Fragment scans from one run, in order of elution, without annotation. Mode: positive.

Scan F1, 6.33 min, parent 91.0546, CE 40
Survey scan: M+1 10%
M/Z | 91.0545 | 65.0391 | 73.0472 | 76.0700
RelativeIntensity | 1.00 | 0.16 | 0.01 | 0.01

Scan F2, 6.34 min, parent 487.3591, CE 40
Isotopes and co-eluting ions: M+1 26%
M/Z | 237.1457 | 369.2591 | 179.1033 | 177.0870 | 163.0723 | 253.1750 | 60.0449 | 370.2664 | 193.1203 | 295.1908 | 238.1504 | 165.0895 | 369.3564 | 195.1370
RelativeIntensity | 1.00 | 0.91 | 0.88 | 0.64 | 0.55 | 0.24 | 0.21 | 0.16 | 0.12 | 0.10 | 0.10 | 0.09 | 0.07 | 0.07

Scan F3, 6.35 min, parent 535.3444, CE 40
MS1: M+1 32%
M/Z | 535.3435 | 299.0608 | 104.1069 | 184.0748 | 86.0964 | 73.0472 | 256.2577 | 281.0476 | 125.0009 | 67.0551
RelativeIntensity | 1.00 | 0.03 | 0.02 | 0.01 | 0.01 | 0.01 | 0.01 | 0.01 | 0.01 | 0.01

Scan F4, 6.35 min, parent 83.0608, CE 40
M/Z | 55.0548 | 53.0027 | 53.0390 | 56.0580 | 56.0499 | 71.0290 | 83.0604
RelativeIntensity | 1.00 | 0.06 | 0.04 | 0.03 | 0.03 | 0.03 | 0.02

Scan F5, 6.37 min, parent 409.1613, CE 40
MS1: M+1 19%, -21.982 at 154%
M/Z | 409.1598 | 238.2505 | 263.0475 | 228.0786 | 303.0347 | 256.2600 | 227.0727 | 392.2536 | 81.0701 | 236.0371 | 69.0704 | 87.9114
RelativeIntensity | 1.00 | 0.02 | 0.02 | 0.02 | 0.02 | 0.02 | 0.01 | 0.01 | 0.01 | 0.01 | 0.01 | 0.01

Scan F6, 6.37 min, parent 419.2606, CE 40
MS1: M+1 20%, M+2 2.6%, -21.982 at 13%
M/Z | 419.2610 | 177.0882
RelativeIntensity | 1.00 | 0.01

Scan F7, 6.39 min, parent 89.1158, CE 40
M/Z | 72.0448 | 89.1160 | 72.0808 | 73.0476
RelativeIntensity | 1.00 | 0.75 | 0.07 | 0.04

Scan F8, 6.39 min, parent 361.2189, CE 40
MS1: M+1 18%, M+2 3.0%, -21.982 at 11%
M/Z | 361.2185 | 129.0181
RelativeIntensity | 1.00 | 0.01

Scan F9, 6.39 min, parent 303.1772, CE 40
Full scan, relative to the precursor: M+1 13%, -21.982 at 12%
M/Z | 303.1771 | 91.0545 | 88.0759 | 284.2935 | 212.2354 | 58.0656 | 57.0705 | 106.0861 | 70.0657
RelativeIntensity | 1.00 | 0.03 | 0.01 | 0.01 | 0.01 | 0.01 | 0.01 | 0.01 | 0.01

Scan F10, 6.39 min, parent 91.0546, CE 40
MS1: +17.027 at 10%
M/Z | 91.0545 | 65.0390 | 66.0425
RelativeIntensity | 1.00 | 0.18 | 0.01

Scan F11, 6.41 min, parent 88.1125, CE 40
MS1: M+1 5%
M/Z | 88.1124 | 72.0449 | 70.0657 | 55.0548 | 53.0030
RelativeIntensity | 1.00 | 0.06 | 0.02 | 0.01 | 0.01

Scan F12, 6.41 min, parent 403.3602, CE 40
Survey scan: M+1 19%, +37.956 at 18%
M/Z | 85.0288 | 403.3607 | 341.2692 | 105.0702 | 129.0179 | 86.0321 | 147.1207 | 57.0704 | 57.0342
RelativeIntensity | 1.00 | 0.61 | 0.05 | 0.04 | 0.03 | 0.03 | 0.03 | 0.03 | 0.02

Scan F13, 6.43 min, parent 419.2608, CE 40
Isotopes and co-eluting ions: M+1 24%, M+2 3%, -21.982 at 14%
M/Z | 419.2607 | 418.9935
RelativeIntensity | 1.00 | 0.01

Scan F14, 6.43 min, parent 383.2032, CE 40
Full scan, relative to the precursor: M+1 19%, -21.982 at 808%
M/Z | 383.2016 | 193.1181 | 303.0279 | 267.1917 | 209.1481 | 327.1429 | 57.0701 | 214.2517 | 281.1365 | 267.1236 | 191.1040 | 166.2045 | 82.9122 | 90.8857
RelativeIntensity | 1.00 | 0.08 | 0.03 | 0.03 | 0.03 | 0.02 | 0.02 | 0.02 | 0.02 | 0.01 | 0.01 | 0.01 | 0.01 | 0.01

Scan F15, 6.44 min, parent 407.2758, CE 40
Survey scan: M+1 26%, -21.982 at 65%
M/Z | 407.2753 | 89.0593 | 295.1502 | 365.1934 | 319.1836 | 112.8958 | 57.0703 | 141.1451 | 126.0210
RelativeIntensity | 1.00 | 0.02 | 0.01 | 0.01 | 0.01 | 0.01 | 0.01 | 0.01 | 0.01

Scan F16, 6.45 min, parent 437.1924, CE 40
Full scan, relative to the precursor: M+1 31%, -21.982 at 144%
M/Z | 437.1913 | 303.1200 | 303.0514 | 266.2825 | 239.1485 | 284.2928 | 89.0598
RelativeIntensity | 1.00 | 0.02 | 0.01 | 0.01 | 0.01 | 0.01 | 0.01

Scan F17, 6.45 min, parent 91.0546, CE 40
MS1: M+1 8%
M/Z | 91.0545 | 65.0391 | 66.0425
RelativeIntensity | 1.00 | 0.18 | 0.01

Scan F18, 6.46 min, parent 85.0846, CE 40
M/Z | 69.0705 | 67.0548 | 57.0704 | 58.0657
RelativeIntensity | 1.00 | 0.89 | 0.32 | 0.31

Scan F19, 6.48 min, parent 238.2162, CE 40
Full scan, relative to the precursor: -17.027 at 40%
M/Z | 102.1278 | 203.1790 | 81.0702 | 221.1894 | 95.0856 | 55.0547 | 69.0703 | 109.1010 | 83.0857 | 67.0547 | 121.1012 | 123.1169 | 97.1014 | 181.1186
RelativeIntensity | 1.00 | 0.47 | 0.46 | 0.46 | 0.42 | 0.37 | 0.33 | 0.29 | 0.28 | 0.28 | 0.23 | 0.20 | 0.19 | 0.18

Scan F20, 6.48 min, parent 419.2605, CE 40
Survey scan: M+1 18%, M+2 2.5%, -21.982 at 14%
M/Z | 419.2608 | 266.2796
RelativeIntensity | 1.00 | 0.01

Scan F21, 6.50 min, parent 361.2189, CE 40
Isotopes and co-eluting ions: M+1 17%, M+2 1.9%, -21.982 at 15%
M/Z | 361.2185 | 129.0178
RelativeIntensity | 1.00 | 0.01

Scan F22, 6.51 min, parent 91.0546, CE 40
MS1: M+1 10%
M/Z | 91.0545 | 65.0391 | 66.0423 | 78.0721
RelativeIntensity | 1.00 | 0.18 | 0.01 | 0.01

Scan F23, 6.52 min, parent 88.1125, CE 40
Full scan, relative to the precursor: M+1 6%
M/Z | 88.1124 | 72.0448 | 70.0655 | 55.0548 | 60.0448
RelativeIntensity | 1.00 | 0.07 | 0.03 | 0.02 | 0.01

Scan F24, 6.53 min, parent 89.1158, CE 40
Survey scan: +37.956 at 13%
M/Z | 72.0449 | 89.1161 | 72.0810 | 73.0483
RelativeIntensity | 1.00 | 0.76 | 0.11 | 0.05

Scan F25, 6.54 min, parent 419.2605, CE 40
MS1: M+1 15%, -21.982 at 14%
M/Z | 419.2608 | 303.0200
RelativeIntensity | 1.00 | 0.01

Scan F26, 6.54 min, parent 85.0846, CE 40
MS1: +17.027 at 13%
M/Z | 69.0706 | 69.0342 | 58.0655 | 67.0544
RelativeIntensity | 1.00 | 0.42 | 0.31 | 0.29

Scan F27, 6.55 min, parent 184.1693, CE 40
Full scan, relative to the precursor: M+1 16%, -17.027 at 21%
M/Z | 184.1681 | 69.0703 | 83.0858 | 149.1320 | 167.1425 | 55.0548 | 57.0704 | 93.0700 | 81.0702 | 97.0649 | 86.0966 | 100.0758 | 114.0913 | 121.1011
RelativeIntensity | 1.00 | 0.80 | 0.58 | 0.57 | 0.44 | 0.36 | 0.23 | 0.21 | 0.20 | 0.20 | 0.20 | 0.19 | 0.17 | 0.16

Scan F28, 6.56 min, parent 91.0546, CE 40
M/Z | 91.0545 | 65.0391
RelativeIntensity | 1.00 | 0.17

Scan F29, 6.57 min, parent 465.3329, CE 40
M/Z | 303.0412 | 212.7966 | 293.3011 | 324.2905 | 124.9980 | 86.0610 | 184.0731 | 86.0973 | 216.7934
RelativeIntensity | 1.00 | 0.87 | 0.50 | 0.45 | 0.40 | 0.36 | 0.30 | 0.28 | 0.26

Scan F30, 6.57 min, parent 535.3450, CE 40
M/Z | 535.3435 | 184.0745 | 104.1067 | 254.2477 | 256.2641 | 282.2823 | 86.0965 | 303.0764 | 69.0701 | 55.0549 | 299.0614 | 57.0705 | 83.0854 | 67.0545
RelativeIntensity | 1.00 | 0.03 | 0.03 | 0.03 | 0.02 | 0.02 | 0.02 | 0.02 | 0.02 | 0.01 | 0.01 | 0.01 | 0.01 | 0.01

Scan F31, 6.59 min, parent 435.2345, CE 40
M/Z | 435.2285 | 303.0183 | 303.1021 | 212.8728 | 154.1213 | 171.1472 | 114.0912 | 212.8339 | 79.9435
RelativeIntensity | 1.00 | 0.03 | 0.02 | 0.02 | 0.02 | 0.02 | 0.01 | 0.01 | 0.01

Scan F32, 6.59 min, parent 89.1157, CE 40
M/Z | 72.0448 | 89.1159 | 72.0812
RelativeIntensity | 1.00 | 0.75 | 0.12

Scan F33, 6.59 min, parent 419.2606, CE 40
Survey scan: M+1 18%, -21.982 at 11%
M/Z | 419.2605 | 303.0860
RelativeIntensity | 1.00 | 0.01

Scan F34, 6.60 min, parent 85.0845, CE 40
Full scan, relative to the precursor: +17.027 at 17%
M/Z | 69.0703 | 58.0658 | 67.0548
RelativeIntensity | 1.00 | 0.60 | 0.44

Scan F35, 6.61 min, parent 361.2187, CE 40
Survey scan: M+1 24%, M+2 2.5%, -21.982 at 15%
M/Z | 361.2186 | 361.3847 | 361.4289
RelativeIntensity | 1.00 | 0.01 | 0.01

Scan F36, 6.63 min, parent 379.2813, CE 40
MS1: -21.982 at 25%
M/Z | 379.2826 | 303.0856 | 242.9882 | 135.9737 | 83.0858
RelativeIntensity | 1.00 | 0.03 | 0.02 | 0.01 | 0.01

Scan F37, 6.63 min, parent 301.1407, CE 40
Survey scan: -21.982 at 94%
M/Z | 301.1402 | 57.0702 | 88.0753 | 284.2916 | 70.0652 | 214.8444 | 106.0862 | 102.0916 | 62.0604 | 55.0547 | 282.2739 | 168.9247
RelativeIntensity | 1.00 | 0.06 | 0.05 | 0.04 | 0.04 | 0.03 | 0.02 | 0.02 | 0.02 | 0.02 | 0.02 | 0.01

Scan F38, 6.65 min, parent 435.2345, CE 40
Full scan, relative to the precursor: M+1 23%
M/Z | 171.1479 | 154.1204 | 80.1096 | 59.9915
RelativeIntensity | 1.00 | 0.70 | 0.68 | 0.58

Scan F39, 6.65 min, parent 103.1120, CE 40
M/Z | 60.0813 | 61.0846 | 58.0660 | 75.1007 | 60.0450 | 59.0693
RelativeIntensity | 1.00 | 0.92 | 0.06 | 0.05 | 0.04 | 0.03

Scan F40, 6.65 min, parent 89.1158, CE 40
M/Z | 72.0448 | 89.1160 | 72.0812
RelativeIntensity | 1.00 | 0.90 | 0.12

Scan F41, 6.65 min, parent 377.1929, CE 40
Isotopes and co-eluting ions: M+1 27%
M/Z | 377.1902 | 57.0701 | 303.0514 | 359.2844 | 214.8201 | 102.1275 | 129.0162 | 214.8598
RelativeIntensity | 1.00 | 0.04 | 0.03 | 0.03 | 0.02 | 0.02 | 0.02 | 0.01

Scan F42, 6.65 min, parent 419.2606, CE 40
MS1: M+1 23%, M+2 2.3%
M/Z | 419.2606 | 419.4650 | 418.9946
RelativeIntensity | 1.00 | 0.01 | 0.01

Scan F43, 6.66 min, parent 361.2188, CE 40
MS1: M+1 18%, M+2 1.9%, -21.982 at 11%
M/Z | 361.2187 | 361.3851 | 361.4300
RelativeIntensity | 1.00 | 0.01 | 0.01

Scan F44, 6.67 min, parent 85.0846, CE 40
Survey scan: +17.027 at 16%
M/Z | 69.0705 | 69.0343 | 57.0702 | 58.0660
RelativeIntensity | 1.00 | 0.88 | 0.54 | 0.49

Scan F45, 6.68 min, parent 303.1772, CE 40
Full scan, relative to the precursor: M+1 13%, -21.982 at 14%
M/Z | 303.1772 | 91.0546 | 58.0654 | 212.2369 | 88.0756
RelativeIntensity | 1.00 | 0.02 | 0.01 | 0.01 | 0.01

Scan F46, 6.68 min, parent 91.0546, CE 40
M/Z | 91.0545 | 65.0391
RelativeIntensity | 1.00 | 0.19

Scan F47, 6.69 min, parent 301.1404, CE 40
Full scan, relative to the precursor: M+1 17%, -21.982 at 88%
M/Z | 301.1411 | 88.0757 | 284.2929 | 70.0651 | 171.0041 | 189.0151 | 213.1011 | 57.0705 | 106.0863 | 299.1782 | 55.0546 | 80.0568 | 213.1376 | 198.0891
RelativeIntensity | 1.00 | 0.06 | 0.06 | 0.06 | 0.05 | 0.05 | 0.03 | 0.03 | 0.03 | 0.02 | 0.02 | 0.02 | 0.02 | 0.02

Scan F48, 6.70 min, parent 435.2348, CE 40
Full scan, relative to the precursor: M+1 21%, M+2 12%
M/Z | 435.2310 | 303.0759 | 394.2969 | 393.2935 | 212.0571 | 119.0868
RelativeIntensity | 1.00 | 0.02 | 0.02 | 0.01 | 0.01 | 0.01

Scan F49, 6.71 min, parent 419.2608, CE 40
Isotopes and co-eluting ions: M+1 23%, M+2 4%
M/Z | 419.2604 | 419.4654 | 418.9938
RelativeIntensity | 1.00 | 0.01 | 0.01

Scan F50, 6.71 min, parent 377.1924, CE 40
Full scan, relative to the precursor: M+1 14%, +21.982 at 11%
M/Z | 377.1905 | 57.0701 | 153.0724 | 359.2812 | 350.2849 | 102.1280 | 197.0726 | 215.8025
RelativeIntensity | 1.00 | 0.03 | 0.02 | 0.02 | 0.02 | 0.02 | 0.01 | 0.01

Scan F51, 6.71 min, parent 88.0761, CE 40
M/Z | 88.0763 | 72.0449 | 70.0657 | 55.0549 | 53.0030
RelativeIntensity | 1.00 | 0.25 | 0.11 | 0.06 | 0.03

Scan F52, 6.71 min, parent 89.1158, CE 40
M/Z | 89.1160 | 72.0449 | 72.0812 | 80.0746
RelativeIntensity | 1.00 | 0.93 | 0.05 | 0.04

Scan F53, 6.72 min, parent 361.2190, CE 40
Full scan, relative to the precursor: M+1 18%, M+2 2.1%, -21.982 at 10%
M/Z | 361.2187 | 361.3868 | 361.4316
RelativeIntensity | 1.00 | 0.01 | 0.01

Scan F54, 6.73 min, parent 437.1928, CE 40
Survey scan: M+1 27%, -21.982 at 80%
M/Z | 437.1919 | 266.2820 | 303.1186 | 303.0366 | 284.2917 | 420.2828 | 212.8461 | 84.0810
RelativeIntensity | 1.00 | 0.04 | 0.02 | 0.02 | 0.02 | 0.01 | 0.01 | 0.01

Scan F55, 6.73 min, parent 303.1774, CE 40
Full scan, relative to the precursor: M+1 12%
M/Z | 303.1772 | 91.0545 | 212.2360 | 58.0655
RelativeIntensity | 1.00 | 0.01 | 0.01 | 0.01

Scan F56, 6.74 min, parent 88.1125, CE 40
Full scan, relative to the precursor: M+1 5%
M/Z | 88.1123 | 72.0447 | 70.0658 | 55.0547 | 53.0029
RelativeIntensity | 1.00 | 0.04 | 0.02 | 0.01 | 0.01

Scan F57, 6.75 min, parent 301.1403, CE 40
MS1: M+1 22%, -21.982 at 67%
M/Z | 301.1409 | 88.0753 | 70.0658 | 98.9188 | 57.0702 | 284.2925 | 242.0966 | 96.9223 | 283.2688 | 106.0859
RelativeIntensity | 1.00 | 0.05 | 0.04 | 0.04 | 0.03 | 0.03 | 0.03 | 0.03 | 0.02 | 0.02

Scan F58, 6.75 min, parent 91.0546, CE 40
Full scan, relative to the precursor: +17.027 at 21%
M/Z | 91.0546 | 65.0389 | 83.6988
RelativeIntensity | 1.00 | 0.17 | 0.02

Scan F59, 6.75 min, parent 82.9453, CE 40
M/Z | 55.0548 | 82.9451 | 53.0030 | 53.0392 | 56.0502 | 56.0585 | 80.0582
RelativeIntensity | 1.00 | 0.14 | 0.05 | 0.04 | 0.02 | 0.02 | 0.02

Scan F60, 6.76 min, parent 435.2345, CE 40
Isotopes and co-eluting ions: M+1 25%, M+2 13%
M/Z | 435.2304 | 303.0647 | 124.9990 | 86.0961 | 212.0572 | 209.1333 | 184.0714 | 394.3003 | 322.2484 | 175.8980 | 393.2887 | 253.7292 | 114.0902 | 164.9906
RelativeIntensity | 1.00 | 0.04 | 0.03 | 0.03 | 0.03 | 0.01 | 0.01 | 0.01 | 0.01 | 0.01 | 0.01 | 0.01 | 0.01 | 0.01

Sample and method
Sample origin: Homo sapiens
MS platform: Thermo Q Exactive HF-X Orbitrap
Genotype: ESRP1 knockdown (shRNA)
Material: gastric cancer cells
Method: positive ion mode
Strain: SNU-668 Erastin-resistant
Run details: treatment: Knockout; sample source: siESRP1_2
Project: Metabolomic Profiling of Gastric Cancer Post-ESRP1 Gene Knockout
